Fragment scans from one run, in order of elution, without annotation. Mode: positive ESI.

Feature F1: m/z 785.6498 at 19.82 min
439.2900 100
767.5555 30
623.4180 22
311.2025 21
463.2949 20
511.2932 15
293.2126 14
440.3106 13
768.5483 9
624.4574 4
287.1534 4
269.1722 4
313.1779 4
201.0942 4

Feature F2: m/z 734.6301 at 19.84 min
573.4156 100
463.2536 77
717.4320 49
437.2934 37
699.4531 11
465.4229 7
439.3111 7
461.3661 7
263.3243 2
261.2544 2
435.3895 2
201.1038 2
718.0344 1
243.2359 1

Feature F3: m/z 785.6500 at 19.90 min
439.3123 100
311.1877 21
767.4464 18
623.4440 17
511.3201 15
293.2064 15
440.3230 14
463.2890 6
768.5276 5
767.9592 4
313.2160 3
624.5040 3
227.1459 3
269.1857 3

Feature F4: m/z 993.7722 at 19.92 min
674.3828 100
976.5995 38
648.3955 33
390.3615 22
364.2726 9
267.2947 7
673.5741 2
283.0793 2
958.7784 2
311.0441 2
293.1693 2
977.1175 2
263.0207 1
676.4759 1

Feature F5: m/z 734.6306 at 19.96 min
573.4182 100
463.2759 82
717.4297 51
437.3140 38
439.4146 18
461.2809 13
699.5824 11
465.3183 9
261.1511 6
243.1577 4
263.2528 2
435.3051 2
201.1812 2
572.8414 2

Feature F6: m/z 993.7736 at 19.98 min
674.4033 100
648.4016 34
976.6304 32
390.3116 19
364.3085 10
267.2731 6
293.3198 4
311.2984 3
285.1743 2
958.6894 2
366.4017 2
362.3698 2
283.1759 2
673.6907 2

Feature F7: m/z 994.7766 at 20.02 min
675.4030 100
977.6250 83
674.4250 61
649.5298 29
648.4312 23
390.3060 20
391.2219 12
364.3387 12
267.1707 10
268.3331 5
293.1133 4
365.2545 4
976.6147 4
285.2849 4

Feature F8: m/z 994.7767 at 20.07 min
675.3953 100
977.6636 66
674.3575 57
649.3955 25
390.2438 19
648.4169 16
267.2072 12
364.1998 11
391.3196 8
365.3007 5
959.8079 4
976.5070 4
268.2875 4
293.1920 3

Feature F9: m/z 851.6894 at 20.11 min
577.4822 100
551.2690 32
578.4713 17
833.7422 16
791.6381 14
597.2330 8
553.3179 6
804.7673 5
579.5011 5
714.5945 5
611.3212 5
552.6364 3
747.0000 3
576.6364 2

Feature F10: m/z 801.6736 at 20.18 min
664.7199 100
732.7496 72
783.7056 68
754.8986 53
544.3647 49
639.6409 42
431.0078 31
543.4552 27
596.9865 27
518.4538 26
777.3729 26
453.5433 22
183.9938 19
665.4061 19

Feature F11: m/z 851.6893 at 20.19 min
577.4253 100
578.5129 15
782.8350 15
551.6327 12
553.7723 11
714.9756 10
833.5853 9
768.6865 7
804.9457 6
525.3993 6
578.0000 3
573.7273 3
609.6364 3
783.5455 3

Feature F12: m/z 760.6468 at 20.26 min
439.3044 100
743.4385 44
287.1892 33
599.3962 26
487.3145 20
269.1956 16
313.1966 5
203.1265 4
201.2333 4
725.4872 4
465.2547 3
463.2505 3
259.1829 3
461.2977 2

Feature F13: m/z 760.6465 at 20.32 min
439.2793 100
743.4219 36
287.1739 30
599.3826 24
487.2784 19
269.1759 13
313.1990 4
203.1192 4
201.1220 3
465.2720 2
259.2982 2
725.6409 2
463.3086 2
189.1006 1

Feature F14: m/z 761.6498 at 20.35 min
439.2972 100
287.2121 33
743.3706 27
599.4363 20
487.2892 20
440.3065 19
269.1584 15
744.3214 12
600.4519 6
488.2923 5
313.2110 5
203.1496 5
288.1927 4
201.1009 4

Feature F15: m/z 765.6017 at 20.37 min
509.2552 100
621.4024 95
461.2641 38
313.2327 13
439.2794 13
327.1796 8
599.3939 6
487.3517 5
201.1021 3
491.3677 2
747.4205 2
509.8386 2
511.3572 1
465.3223 1

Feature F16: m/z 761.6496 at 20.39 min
439.2980 100
287.1808 31
743.3755 23
440.3083 20
599.4594 18
487.2790 18
269.1902 14
744.3218 13
600.4554 6
203.1228 5
288.1715 4
488.3094 4
313.2200 4
201.1461 3

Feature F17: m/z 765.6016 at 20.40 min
509.2819 100
621.4338 89
461.2571 39
439.2905 12
327.1543 9
599.4556 8
313.3056 7
487.3653 5
620.9276 4
201.2217 3
465.4106 2
467.4157 2
491.2642 1
747.6531 1

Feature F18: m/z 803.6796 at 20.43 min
533.3580 100
659.5046 93
475.3735 49
351.1828 33
734.9548 32
453.5374 27
547.2839 21
666.7333 15
645.3815 10
474.2244 10
353.2369 9
521.1501 9
784.8633 9
637.4168 7

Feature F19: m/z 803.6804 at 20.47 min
533.3613 100
659.4401 75
475.3889 61
351.2533 38
547.2928 19
637.5553 14
645.2664 12
327.6885 8
680.8576 8
667.0431 8
734.4028 8
675.6906 8
408.3636 4
757.0000 3

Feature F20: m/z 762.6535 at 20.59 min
440.3191 100
439.3064 74
744.3817 46
287.1823 30
600.4040 29
288.1398 24
488.2986 20
745.4728 13
269.1838 13
487.3283 12
601.4431 11
270.2086 10
441.3245 10
599.4307 6

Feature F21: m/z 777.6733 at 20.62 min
759.3539 100
708.4703 36
477.3329 34
760.1239 22
453.5088 20
640.7903 18
741.6701 16
708.9767 16
742.6893 15
601.4511 15
760.7606 14
386.1765 11
626.9791 9
531.6253 8

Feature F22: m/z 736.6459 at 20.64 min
575.3957 100
463.2967 84
439.3083 65
465.3152 34
437.2828 14
719.4435 13
263.1417 4
575.9340 4
313.2950 2
245.1360 2
701.6459 1
319.2150 1

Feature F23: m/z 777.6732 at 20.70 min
759.6867 100
455.3485 46
759.1818 35
505.7765 33
477.2568 28
709.0997 25
287.3095 25
478.3875 24
479.3955 23
640.7341 19
760.6207 18
453.4952 17
730.8585 16
708.5477 15

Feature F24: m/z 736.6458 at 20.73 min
575.3840 100
463.2900 83
439.2827 66
465.3268 32
437.3237 13
719.4440 10
263.1735 5
245.1742 2
313.1748 2
701.4679 1
201.0842 1

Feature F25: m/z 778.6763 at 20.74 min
709.8002 100
603.5944 46
479.2395 44
642.6575 37
761.5505 32
465.3724 28
575.6805 26
641.2744 24
681.6466 22
481.4129 18
505.4134 17
354.0555 17
355.2385 14
559.1309 14

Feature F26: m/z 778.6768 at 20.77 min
479.4521 100
641.7456 40
642.8502 21
709.5363 21
601.6446 17
455.4575 15
760.3214 14
517.1406 12
504.4028 11
505.5053 11
746.1333 10
561.1357 10
490.1378 10
478.2228 9

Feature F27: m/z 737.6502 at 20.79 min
576.4057 100
463.2917 98
575.4098 91
439.2852 76
464.3100 64
440.3011 42
465.3134 37
466.3451 21
437.3097 16
720.3568 13
263.2417 9
438.3054 9
719.3525 8
245.3046 3

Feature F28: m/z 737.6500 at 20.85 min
463.2967 100
575.4405 98
576.4538 95
439.3092 85
464.3092 63
440.3395 44
465.3524 41
466.3392 20
437.3099 15
720.4709 12
438.3230 9
719.3482 8
263.1470 7
719.8831 3

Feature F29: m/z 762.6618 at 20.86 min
601.4260 100
745.4540 52
463.3038 47
465.3009 42
439.3273 16
489.3377 15
727.5211 10
440.3154 8
289.1780 6
744.5032 3
441.4041 3
600.4846 2
488.2762 2
271.3126 2

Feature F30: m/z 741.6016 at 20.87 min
597.3926 100
485.2691 85
461.2839 32
575.4000 29
487.2805 19
463.4313 14
459.2917 11
439.2936 11
465.3079 4
437.3250 3
467.3373 3
303.1718 2
468.4044 1
579.4675 1

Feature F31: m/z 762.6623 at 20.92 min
601.4603 100
745.4694 52
463.2828 48
465.3110 42
489.3421 21
439.2923 14
727.5261 11
289.2005 6
440.2495 3
345.3251 2
201.2137 2
271.2620 2
573.3784 2
744.7985 1

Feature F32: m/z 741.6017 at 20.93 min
597.4028 100
485.2929 82
461.2900 28
575.3977 27
487.3301 21
463.3343 14
459.2886 13
439.2866 10
465.3139 7
596.8428 3
467.2971 3
437.3831 2
579.4988 1
303.2339 1

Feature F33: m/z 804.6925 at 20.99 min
735.7359 100
786.6140 47
600.9030 40
667.0533 37
745.5927 30
736.4559 26
218.8635 22
505.4945 20
667.5797 17
726.6707 16
226.8513 15
634.7707 13
678.0412 13
493.4114 12

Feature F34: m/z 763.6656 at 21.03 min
601.4333 100
745.5086 60
463.3265 47
465.3056 39
602.4408 30
489.3347 29
439.3180 22
746.5278 20
727.4847 14
464.3356 12
289.2022 12
466.3449 9
490.3087 7
728.4373 7

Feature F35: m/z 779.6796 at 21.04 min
509.3409 100
635.3630 98
475.3239 46
480.5219 25
523.3266 23
327.2466 20
710.6019 14
621.5825 14
453.3904 12
613.4686 9
506.3485 6
479.3291 6
495.3336 6
537.5615 5

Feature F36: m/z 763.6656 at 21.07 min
601.4628 100
745.4441 60
463.3091 46
465.3347 44
602.4827 35
489.3266 33
439.3013 27
746.4982 24
464.3457 14
727.4891 13
289.1935 13
466.3297 11
490.3272 9
440.2962 8

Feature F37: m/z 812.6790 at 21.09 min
467.3405 100
795.5115 24
311.1812 19
651.4085 14
511.2976 12
465.3119 11
293.1825 11
341.2208 3
623.4394 3
227.2296 3
313.3153 2
513.3802 2
539.4443 2
777.5074 2

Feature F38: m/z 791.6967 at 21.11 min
773.4679 100
647.4623 48
629.5218 47
535.3097 47
491.4342 21
755.5784 20
468.4557 17
461.4435 16
467.3556 16
628.5409 15
469.3434 14
466.3611 13
353.2371 13
490.4909 13

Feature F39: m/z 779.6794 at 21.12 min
635.4147 100
509.3156 86
475.4037 44
523.4984 20
453.5310 17
621.5364 17
327.1945 16
479.4225 15
710.7411 14
480.5528 9
642.7487 8
761.5012 7
643.5603 5
744.7433 5

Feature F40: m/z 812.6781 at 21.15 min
467.3299 100
795.4615 24
311.1997 20
651.4490 15
293.2184 14
511.3032 13
465.3554 7
341.2696 3
227.2382 2
539.2888 2
313.2676 2
623.5185 2
201.1888 2
283.1165 2

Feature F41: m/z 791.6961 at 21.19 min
773.4595 100
629.3626 33
469.4618 31
468.3392 30
467.4135 28
774.5762 23
647.4433 19
535.4435 17
628.4403 14
466.4311 13
490.4334 13
755.7033 11
489.4015 10
287.3046 10

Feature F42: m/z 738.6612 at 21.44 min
465.3059 100
577.4307 87
439.3302 48
721.3944 11
576.8018 2
467.4131 1

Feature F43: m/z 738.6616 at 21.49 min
465.3194 100
577.4271 97
439.3055 52
721.4259 10
576.6625 1

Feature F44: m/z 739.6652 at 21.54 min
465.3544 100
577.4346 79
439.3268 47
578.4537 37
466.3391 33
440.3112 16
721.3757 9
722.3759 7
576.8577 1

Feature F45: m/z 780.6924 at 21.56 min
507.4381 100
479.3460 44
481.2472 34
575.4681 30
493.5427 23
619.8233 23
711.8952 20
643.7296 19
508.3553 18
577.3739 17
501.1816 17
480.4933 14
465.3198 13
466.3231 12

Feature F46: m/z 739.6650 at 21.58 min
465.3761 100
577.4462 77
578.4447 56
439.2977 49
466.3604 44
440.3320 24
722.4537 9
721.4119 7
576.8447 2
467.4097 1

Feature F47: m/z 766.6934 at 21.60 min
466.3418 100
604.4722 80
465.3212 60
467.3753 37
605.4486 28
603.5430 20
748.4183 17
464.3883 16
468.4079 16
493.3505 13
749.3926 12
492.3183 8
463.3720 8
577.4265 6

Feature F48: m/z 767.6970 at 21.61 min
466.3628 100
467.4311 99
605.4477 90
465.3589 59
749.3898 37
493.3796 36
604.4801 33
464.2436 16
469.3322 14
468.3880 13
577.4250 12
511.4412 11
603.4263 7
623.5729 6

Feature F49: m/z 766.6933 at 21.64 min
466.3379 100
604.4377 86
465.3397 67
467.3421 41
605.4893 32
468.3531 19
464.3543 18
603.4966 18
748.3654 17
463.3141 10
748.9198 9
493.3637 9
749.6633 9
492.3077 7

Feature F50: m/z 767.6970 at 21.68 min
605.4329 100
466.3689 98
467.3596 82
465.3294 54
604.3461 40
749.5347 37
493.3689 21
464.3122 19
577.5199 15
468.3450 15
469.3491 15
603.2594 7
492.2724 5
463.3110 5

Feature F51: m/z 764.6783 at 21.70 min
465.3149 100
603.4349 70
467.3476 18
463.2824 16
747.4371 15
491.3394 6
575.4155 5
493.2504 2
604.0289 1
263.1761 1

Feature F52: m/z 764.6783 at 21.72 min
465.3193 100
603.4500 73
467.3260 18
463.2903 17
747.4146 15
491.3279 7
575.4142 5
493.3622 2
263.2749 2
602.8483 1
729.5087 1

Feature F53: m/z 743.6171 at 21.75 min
599.4354 100
487.2818 98
461.2657 42
577.4623 33
465.3272 23
439.3307 12
467.4080 2
468.4637 2
486.6745 1
581.5449 1
265.1843 1
469.2521 1

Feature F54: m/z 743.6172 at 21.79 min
487.2728 100
599.4130 98
461.2668 38
577.4431 33
465.3298 23
439.3144 10
265.1607 3
581.5034 1
468.3749 1
442.4055 1
580.5464 1

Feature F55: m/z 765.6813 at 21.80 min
465.3172 100
603.4559 73
466.3832 21
604.4608 21
463.3462 20
467.3656 18
747.4577 14
491.3863 6
748.4986 6
575.3683 5
468.3742 4
464.3411 4
493.2924 2
492.4173 2

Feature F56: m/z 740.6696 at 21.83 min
579.4554 100
466.3459 87
467.3421 71
578.4824 57
440.3204 39
465.3474 33
441.3026 26
439.3290 18
723.4182 18
577.4530 12
722.3865 2
551.4074 1

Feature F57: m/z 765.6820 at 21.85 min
465.3321 100
603.4385 73
463.3115 22
467.3554 22
466.3459 19
604.4453 18
747.4731 16
491.3754 7
575.4338 6
748.5699 5
464.3684 5
468.4216 4
493.3417 3
492.3550 2

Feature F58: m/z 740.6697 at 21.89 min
466.3574 100
578.4384 88
579.4612 78
467.3380 56
440.3382 51
465.3623 42
441.3109 26
439.3349 22
577.4692 21
723.4361 14
722.3721 10
464.8335 2

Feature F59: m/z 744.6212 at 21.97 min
487.3279 100
599.3815 83
600.3802 42
461.2952 41
488.3066 35
577.4528 30
465.3724 22
578.4930 14
462.2885 12
439.3340 10
466.3675 7
440.4158 4
265.2618 2
486.7663 2

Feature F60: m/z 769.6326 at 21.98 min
625.4124 100
487.3116 97
485.3175 33
603.4541 27
465.3155 25
489.3242 15
513.4218 10
597.4564 9
467.3409 7
463.3978 6
607.4943 3
575.4176 3
469.4051 3
468.3122 2

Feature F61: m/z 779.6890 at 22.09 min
481.3576 100
479.3481 87
575.4174 75
480.3114 62
505.4518 52
576.5155 41
604.6462 40
465.3636 36
761.6807 35
618.4997 35
506.3321 31
482.4449 31
491.3857 29
617.6905 28

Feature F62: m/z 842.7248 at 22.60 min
575.4261 100
825.5089 70
569.3857 13
571.3751 11
573.3949 10
521.3850 9
807.5537 9
547.4608 7
549.3760 6
577.3888 6
545.3785 5
543.3965 4
233.2082 3
313.1856 3

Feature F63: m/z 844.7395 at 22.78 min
573.4137 100
827.5714 92
547.4038 36
599.4169 14
809.5581 13
575.4732 10
571.3899 8
545.3738 7
576.5483 5
549.4292 5
577.4519 5
601.4838 4
311.2332 2
729.5676 1

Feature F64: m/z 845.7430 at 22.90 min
828.6095 100
574.3932 70
573.4295 46
548.3790 22
827.5956 17
547.4161 17
810.5841 15
600.4189 12
576.4657 9
572.4662 8
599.4180 6
550.3522 5
575.4321 5
549.3956 5

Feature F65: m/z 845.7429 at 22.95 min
828.5563 100
574.3948 75
573.4418 44
548.4002 26
810.5574 13
827.5573 13
547.4177 12
572.5034 12
600.4313 10
576.4448 9
599.5001 9
550.4398 6
575.4849 6
546.4463 6

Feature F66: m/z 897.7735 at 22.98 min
880.5970 100
600.4459 25
599.5111 16
879.5625 10
598.5231 8
602.4789 5
862.6627 5
597.4729 4
601.4509 3
626.5311 3
551.5229 2
550.3595 2
625.4019 2
574.5245 1

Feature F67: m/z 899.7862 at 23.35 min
882.6207 100
577.4703 29
576.4037 20
578.4431 19
599.4023 12
643.3777 12
864.6257 11
626.4300 10
601.4421 9
600.4119 9
602.5286 8
645.4717 7
571.5799 7
604.4453 6

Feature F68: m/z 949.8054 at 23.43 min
932.5071 100
603.2516 30
628.6400 23
602.3259 17
576.1663 16
649.2303 16
651.4324 14
768.7138 14
367.1715 13
654.5795 13
340.2060 11
452.3102 10
667.8907 10
573.2580 9

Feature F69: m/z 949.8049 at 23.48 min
932.7844 100
628.4260 21
652.6046 16
602.4947 16
576.3932 11
337.1475 9
650.7904 8
626.4634 8
914.7421 8
649.4525 7
421.5040 7
313.2416 5
676.5459 5
321.3700 5

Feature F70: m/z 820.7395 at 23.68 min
549.4064 100
547.4200 70
575.4088 42
521.4208 26
523.4069 18
803.4959 13
577.4188 9
603.6073 2
285.1639 1

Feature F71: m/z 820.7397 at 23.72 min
549.4326 100
547.4172 63
575.4460 46
521.4010 25
523.4404 19
803.5330 15
577.4596 8
546.9108 4
603.4663 3
551.3883 1
313.2604 1

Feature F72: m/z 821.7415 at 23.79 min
549.3989 100
547.3719 66
575.4259 44
521.3754 27
523.4345 19
550.4385 17
803.4954 16
548.3707 14
576.4592 9
577.4631 9
522.4413 5
804.5462 4
524.3719 3
603.4644 2

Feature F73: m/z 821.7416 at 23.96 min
549.4205 100
547.3982 70
575.4409 48
521.4067 27
523.4094 22
803.4792 15
577.4537 10
550.4244 8
548.4406 5
576.4540 4
522.4671 3
603.4750 2
524.4302 2
551.4364 2

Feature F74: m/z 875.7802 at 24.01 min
858.6492 100
575.4468 19
602.4790 17
577.4423 14
576.4655 14
840.7960 13
601.4021 10
578.4012 9
604.3510 8
600.4101 7
858.0554 6
603.3662 6
619.4457 4
574.3752 4

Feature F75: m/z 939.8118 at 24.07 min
921.8078 100
630.6515 94
631.5400 90
629.6260 83
628.5855 67
661.6242 63
371.3247 47
591.5411 29
869.6233 29
610.5946 26
551.4828 25
599.3633 24
575.4868 23
922.5394 22

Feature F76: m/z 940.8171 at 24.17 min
612.7565 100
264.2903 87
631.5518 86
630.6461 65
612.0690 40
632.6078 32
453.9868 31
547.4395 29
674.8038 29
611.4530 22
535.4526 20
628.7291 20
318.1401 19
922.9229 17

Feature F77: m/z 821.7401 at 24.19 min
549.4105 100
547.4078 68
575.4285 42
521.4285 26
523.3964 22
577.4097 17
803.5397 14
550.4108 14
548.4128 11
576.4288 6
551.3545 5
524.4150 3
522.4120 3
578.4188 2

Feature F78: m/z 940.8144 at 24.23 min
612.6489 100
264.3206 56
630.2455 22
659.7737 19
631.5002 18
566.3738 17
578.3730 15
923.1475 14
922.5909 12
592.6891 11
276.3251 11
756.0400 10
610.4161 10
409.7753 10

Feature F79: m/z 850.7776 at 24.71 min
577.4537 100
579.5112 83
576.4261 75
833.5112 56
551.5231 56
550.3589 55
578.4984 32
553.3517 24
552.4637 13
604.3926 7
575.5451 7
605.5760 5
549.3958 5
313.3544 4

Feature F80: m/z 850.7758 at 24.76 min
577.4801 100
576.4966 74
550.4333 54
579.4309 49
578.4489 44
833.6312 40
551.4021 38
575.4903 20
549.4405 20
552.4402 10
553.4977 9
605.6304 4
833.0107 3
313.1959 2

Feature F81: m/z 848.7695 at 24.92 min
575.4236 100
577.4534 66
549.4327 62
831.5186 18
551.4249 17
603.4580 9
813.6956 1

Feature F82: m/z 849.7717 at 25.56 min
550.5812 100
575.2369 93
577.7101 62
576.1862 61
578.3831 30
593.3343 22
833.7299 13
549.6507 12
551.8547 4
313.3278 3

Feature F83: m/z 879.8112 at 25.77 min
579.4418 100
580.4189 75
578.4916 55
605.4702 49
606.6573 30
862.4852 29
604.4794 27
577.5367 14
623.4442 8
599.6702 6
603.5569 4
597.4224 4
313.3560 2
575.6810 2

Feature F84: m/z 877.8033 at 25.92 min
578.4791 100
604.4440 65
577.5018 56
603.5389 34
860.5395 27
576.5220 1
842.6653 1
580.5437 1

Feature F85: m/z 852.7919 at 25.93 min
579.4733 100
578.4775 73
553.3950 30
552.5044 29
577.5055 24
551.4601 12
835.7476 4
834.9574 3

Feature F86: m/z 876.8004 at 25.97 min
577.4419 100
603.4337 56
859.5204 16
602.7547 1
339.3919 1
313.1072 1
337.3347 1

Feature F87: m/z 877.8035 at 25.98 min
578.4728 100
604.4542 67
577.4913 57
603.4403 30
860.5754 26
859.8528 3
580.4912 1
842.5830 1
576.4578 1

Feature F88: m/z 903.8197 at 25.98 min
604.4438 100
603.4369 52
886.6174 30
630.4174 8
868.7402 5
602.3666 4
606.4570 4
629.4885 3
575.4327 3
601.4230 3
578.5951 2
885.6861 2
576.6762 2
577.6461 1

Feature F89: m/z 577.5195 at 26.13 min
265.2027 100
239.0592 28
247.2076 25
313.1933 23
321.2030 16
503.4489 12
149.0954 11
135.1308 9
151.1283 7
163.0729 7
165.1250 6
137.1034 4
221.2243 3
177.0901 3

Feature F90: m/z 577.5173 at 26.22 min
265.1812 100
239.0732 28
247.2041 27
313.1742 23
321.1843 16
503.4194 15
149.0772 10
135.1041 8
165.1188 8
137.0876 6
297.2527 6
163.1407 6
191.1140 4
177.1920 4

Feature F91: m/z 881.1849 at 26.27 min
599.4178 100
625.4430 77
580.4940 68
579.5117 40
606.4425 38
581.4495 32
605.4667 30
607.5587 27
577.4810 26
863.6704 23
603.5448 19
578.4243 15
604.4447 11
863.0083 6

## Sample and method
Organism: Mus musculus
Acquired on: LTQ-FT Thermo Scientific
Preparation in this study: Lipid droplets isolated from mouse liver, lipids extracted, diluted 1:50 for TG and 1:3 for phospholipids; reverse-phase C18 UHPLC (Hypersil GOLD) with positive ESI on LTQ-FT Ultra.
Method: TG positive mode LC-MS, LTQ ion trap
Treatment: fed high-fat diet
Material: hepatocyte lipid droplets
Genotype: wild type
Dataset: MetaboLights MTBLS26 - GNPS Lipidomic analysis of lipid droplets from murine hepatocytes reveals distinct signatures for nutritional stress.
